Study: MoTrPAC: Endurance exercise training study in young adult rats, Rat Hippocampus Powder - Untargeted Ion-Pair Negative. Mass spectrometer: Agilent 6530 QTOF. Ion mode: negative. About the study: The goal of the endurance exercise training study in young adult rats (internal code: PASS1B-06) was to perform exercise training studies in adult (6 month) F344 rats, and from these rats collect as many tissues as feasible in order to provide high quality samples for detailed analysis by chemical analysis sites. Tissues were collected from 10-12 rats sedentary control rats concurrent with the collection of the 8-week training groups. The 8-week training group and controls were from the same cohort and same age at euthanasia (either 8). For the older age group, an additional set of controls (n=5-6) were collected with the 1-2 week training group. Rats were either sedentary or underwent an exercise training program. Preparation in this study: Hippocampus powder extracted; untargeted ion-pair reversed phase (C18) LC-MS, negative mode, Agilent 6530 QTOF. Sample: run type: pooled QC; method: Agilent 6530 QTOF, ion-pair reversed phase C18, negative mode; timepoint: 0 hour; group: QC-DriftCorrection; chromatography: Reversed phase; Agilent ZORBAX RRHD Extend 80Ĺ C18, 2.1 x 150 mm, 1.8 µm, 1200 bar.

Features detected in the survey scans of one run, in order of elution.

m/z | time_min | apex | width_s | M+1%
1136.028 | 9.95 | 1.7e3 | 5 | -
369.000 | 9.95 | 1.7e3 | 6 | -
905.962 | 9.95 | 1.6e3 | 5 | -
869.049 | 9.95 | 1.5e3 | 12 | -
441.042 | 9.95 | 1.4e3 | 7 | -
773.083 | 9.95 | 1.2e3 | 8 | -
1165.955 | 9.95 | 1.0e3 | 5 | -
999.234 | 9.95 | 9.9e2 | 7 | -
1179.989 | 9.95 | 9.0e2 | 6 | -
1088.003 | 9.96 | 3.8e3 | 5 | 31
693.001 | 9.96 | 3.5e3 | 7 | -
1175.038 | 9.96 | 3.1e3 | 6 | 35
1158.006 | 9.96 | 2.6e3 | 7 | 41
1120.029 | 9.96 | 2.2e3 | 6 | 46
1142.012 | 9.96 | 1.8e3 | 8 | -
1022.954 | 9.96 | 1.6e3 | 6 | -
918.999 | 9.96 | 1.5e3 | 10 | -
532.982 | 9.96 | 1.5e3 | 12 | -
1171.960 | 9.96 | 1.4e3 | 10 | -
893.900 | 9.96 | 1.1e3 | 5 | -
1054.982 | 9.96 | 9.1e2 | 4 | -
1109.986 | 9.98 | 3.7e3 | 6 | -
824.414 | 9.98 | 2.7e3 | 6 | 52
818.012 | 9.98 | 2.5e3 | 6 | -
682.956 | 9.98 | 2.2e3 | 4 | -
670.962 | 9.98 | 1.4e3 | 9 | -
1163.996 | 9.98 | 1.2e3 | 5 | -
674.988 | 9.98 | 9.9e2 | 5 | -
714.984 | 9.98 | 9.5e2 | 4 | -
978.930 | 9.98 | 9.3e2 | 5 | -
897.016 | 10.00 | 4.0e3 | 10 | 38
769.990 | 10.00 | 3.0e3 | 6 | -
1197.020 | 10.00 | 2.4e3 | 7 | 42
831.965 | 10.00 | 1.3e3 | 12 | -
1131.970 | 10.00 | 1.1e3 | 6 | -
791.972 | 10.00 | 1.1e3 | 5 | -
642.964 | 10.00 | 9.9e2 | 4 | -
839.991 | 10.00 | 9.8e2 | 4 | -
1002.008 | 10.00 | 9.6e2 | 6 | -
552.998 | 10.00 | 9.2e2 | 6 | -
662.012 | 10.01 | 2.9e3 | 7 | -
405.029 | 10.01 | 2.0e3 | 5 | -
821.440 | 10.01 | 1.8e3 | 8 | 57
802.016 | 10.01 | 1.4e3 | 7 | 53
1111.018 | 10.01 | 1.2e3 | 9 | -
518.085 | 10.01 | 1.1e3 | 4 | -
683.999 | 10.03 | 9.7e2 | 7 | -
485.102 | 10.03 | 8.9e2 | 10 | -
781.445 | 10.05 | 2.1e3 | 8 | 52
683.215 | 10.05 | 1.1e3 | 7 | -
674.084 | 10.05 | 1.0e3 | 10 | -
662.157 | 10.08 | 3.5e3 | 8 | 28
784.419 | 10.08 | 2.2e3 | 8 | 55
1015.555 | 10.08 | 1.8e3 | 15 | 56
916.213 | 10.08 | 1.1e3 | 8 | 49
1018.528 | 10.10 | 2.7e3 | 13 | 58
865.464 | 10.11 | 3.0e3 | 8 | 51
1059.580 | 10.13 | 3.1e3 | 14 | 49
338.989 | 10.18 | 1.5e3 | 8 | -
826.471 | 10.18 | 8.7e2 | 9 | -
700.966 | 10.20 | 3.5e3 | 6 | -
722.949 | 10.20 | 1.7e3 | 7 | -
1040.963 | 10.20 | 1.7e3 | 5 | 27
766.104 | 10.20 | 1.4e3 | 5 | -
1018.979 | 10.20 | 1.3e3 | 6 | -
867.967 | 10.20 | 1.0e3 | 6 | -
744.930 | 10.20 | 9.5e2 | 6 | -
828.445 | 10.21 | 2.4e3 | 7 | 56
1062.941 | 10.21 | 1.6e3 | 6 | -
744.129 | 10.21 | 1.2e3 | 5 | -
1127.998 | 10.21 | 9.3e2 | 5 | -
404.130 | 10.23 | 2.0e3 | 9 | -
762.170 | 10.23 | 1.8e3 | 8 | -
825.468 | 10.23 | 1.5e3 | 8 | -
910.494 | 10.23 | 1.3e3 | 8 | 30
726.172 | 10.25 | 2.2e3 | 6 | 38
565.145 | 10.25 | 9.7e2 | 5 | -
1103.607 | 10.26 | 3.8e3 | 11 | 54
912.466 | 10.26 | 3.6e3 | 6 | 35
217.066 | 10.26 | 2.1e3 | 5 | -
435.136 | 10.26 | 1.5e3 | 5 | -
444.070 | 10.26 | 1.4e3 | 7 | -
762.082 | 10.26 | 8.8e2 | 5 | -
909.491 | 10.28 | 1.9e3 | 8 | -
784.064 | 10.28 | 1.3e3 | 5 | -
302.045 | 10.28 | 9.7e2 | 6 | -
909.378 | 10.30 | 1.9e3 | 7 | 63
466.050 | 10.30 | 9.3e2 | 6 | -
1093.197 | 10.31 | 1.9e3 | 6 | -
346.056 | 10.31 | 8.9e2 | 11 | -
1071.212 | 10.33 | 1.7e3 | 10 | 53
872.472 | 10.33 | 1.5e3 | 6 | 61
869.494 | 10.33 | 1.0e3 | 6 | 73
633.125 | 10.33 | 9.2e2 | 21 | -
130.944 | 10.33 | 9.1e2 | 39 | -
956.495 | 10.35 | 1.9e3 | 5 | 38
890.289 | 10.35 | 9.9e2 | 8 | -
1065.138 | 10.36 | 1.4e3 | 7 | -
748.157 | 10.36 | 1.2e3 | 5 | -
796.054 | 10.36 | 1.1e3 | 6 | -
802.063 | 10.36 | 1.1e3 | 5 | -
683.166 | 10.38 | 2.7e3 | 6 | 27
1043.156 | 10.38 | 2.3e3 | 7 | 46
689.089 | 10.38 | 2.2e3 | 5 | 26
832.062 | 10.38 | 2.2e3 | 6 | -
572.219 | 10.38 | 1.8e3 | 7 | 37
717.085 | 10.38 | 1.8e3 | 10 | -
1100.148 | 10.38 | 1.7e3 | 8 | 51
774.075 | 10.38 | 1.6e3 | 4 | -
495.020 | 10.38 | 9.3e2 | 9 | -
953.518 | 10.38 | 9.0e2 | 6 | -
1078.167 | 10.40 | 3.9e3 | 6 | 42
941.213 | 10.40 | 3.6e3 | 5 | 50
1056.184 | 10.40 | 3.2e3 | 6 | 31
403.010 | 10.40 | 3.2e3 | 10 | -
347.048 | 10.40 | 3.1e3 | 6 | -
650.148 | 10.40 | 3.0e3 | 8 | -
730.114 | 10.40 | 2.9e3 | 7 | 27
752.094 | 10.40 | 2.9e3 | 8 | 40
388.061 | 10.40 | 2.8e3 | 7 | -
410.044 | 10.40 | 2.8e3 | 6 | -
289.068 | 10.40 | 2.7e3 | 5 | -
963.196 | 10.40 | 2.5e3 | 4 | -
749.113 | 10.40 | 2.5e3 | 7 | -
991.134 | 10.40 | 2.5e3 | 5 | 38
665.062 | 10.40 | 2.2e3 | 7 | -
1015.163 | 10.40 | 2.1e3 | 6 | 48
637.122 | 10.40 | 2.0e3 | 6 | -
727.131 | 10.40 | 1.9e3 | 6 | -
643.081 | 10.40 | 1.6e3 | 6 | -
848.056 | 10.40 | 1.2e3 | 7 | -
1037.151 | 10.40 | 1.1e3 | 5 | -
937.215 | 10.40 | 1.1e3 | 6 | -
226.036 | 10.40 | 1.0e3 | 4 | -
667.106 | 10.41 | 3.5e3 | 6 | 24
949.213 | 10.41 | 2.9e3 | 5 | 46
1075.187 | 10.41 | 2.7e3 | 6 | 46
68.245 | 10.41 | 2.5e3 | 7 | -
1188.441 | 10.41 | 2.4e3 | 5 | 55
128.036 | 10.41 | 2.4e3 | 5 | -
933.247 | 10.41 | 2.3e3 | 4 | 51
146.045 | 10.41 | 2.2e3 | 6 | -
68.079 | 10.41 | 2.0e3 | 7 | -
1158.132 | 10.41 | 2.0e3 | 5 | -
68.329 | 10.41 | 1.9e3 | 7 | -
1097.168 | 10.41 | 1.8e3 | 5 | 58
96.010 | 10.41 | 1.7e3 | 6 | -
976.218 | 10.41 | 1.6e3 | 5 | -
95.254 | 10.41 | 1.4e3 | 6 | -
862.370 | 10.41 | 1.2e3 | 6 | 51
1166.461 | 10.41 | 1.1e3 | 5 | 53
1180.111 | 10.41 | 1.1e3 | 7 | 51
798.342 | 10.41 | 1.1e3 | 5 | -
1094.153 | 10.41 | 1.1e3 | 6 | -
95.444 | 10.41 | 1.1e3 | 5 | -
1124.413 | 10.41 | 1.1e3 | 6 | -
1053.203 | 10.41 | 1.0e3 | 6 | 56
407.069 | 10.41 | 9.3e2 | 9 | -
840.390 | 10.41 | 9.0e2 | 6 | -
959.220 | 10.41 | 8.7e2 | 6 | -
68.162 | 10.43 | 3.4e3 | 7 | -
998.197 | 10.43 | 2.1e3 | 6 | -
997.180 | 10.43 | 1.8e3 | 6 | -
68.412 | 10.43 | 1.5e3 | 7 | -
833.065 | 10.43 | 1.2e3 | 6 | -
95.349 | 10.43 | 1.1e3 | 6 | -
812.151 | 10.43 | 9.7e2 | 8 | -
809.032 | 10.43 | 9.1e2 | 5 | -
820.323 | 10.43 | 9.0e2 | 6 | -
70.162 | 10.43 | 8.7e2 | 7 | -
67.996 | 10.45 | 1.2e3 | 5 | -
97.450 | 10.45 | 1.1e3 | 6 | -
69.995 | 10.45 | 1.0e3 | 7 | -
70.078 | 10.45 | 9.9e2 | 8 | -
823.154 | 10.45 | 9.3e2 | 8 | -
790.168 | 10.46 | 2.2e3 | 6 | 30
1013.179 | 10.46 | 1.6e3 | 9 | -
1114.210 | 10.48 | 3.9e3 | 4 | 60
1136.193 | 10.48 | 3.8e3 | 4 | -
1191.658 | 10.48 | 3.3e3 | 18 | 60
1158.172 | 10.48 | 1.6e3 | 4 | -
1035.163 | 10.48 | 1.1e3 | 5 | 38
587.098 | 10.50 | 2.6e3 | 6 | 31
671.210 | 10.50 | 1.4e3 | 4 | -
832.103 | 10.51 | 3.3e3 | 5 | 27
693.189 | 10.51 | 2.8e3 | 6 | -
709.091 | 10.51 | 2.1e3 | 7 | -
1172.160 | 10.51 | 8.9e2 | 7 | -
212.002 | 10.51 | 8.8e2 | 7 | -
830.188 | 10.53 | 2.8e3 | 5 | 34
695.283 | 10.53 | 2.5e3 | 7 | 32
1013.066 | 10.53 | 2.0e3 | 7 | -
191.020 | 10.53 | 1.8e3 | 6 | -
237.008 | 10.53 | 1.2e3 | 7 | -
743.027 | 10.53 | 1.1e3 | 13 | -
795.261 | 10.55 | 3.4e3 | 5 | 48
991.086 | 10.55 | 3.3e3 | 5 | 38
569.026 | 10.55 | 2.4e3 | 7 | -
1081.382 | 10.55 | 2.1e3 | 6 | 94
798.238 | 10.55 | 2.0e3 | 7 | -
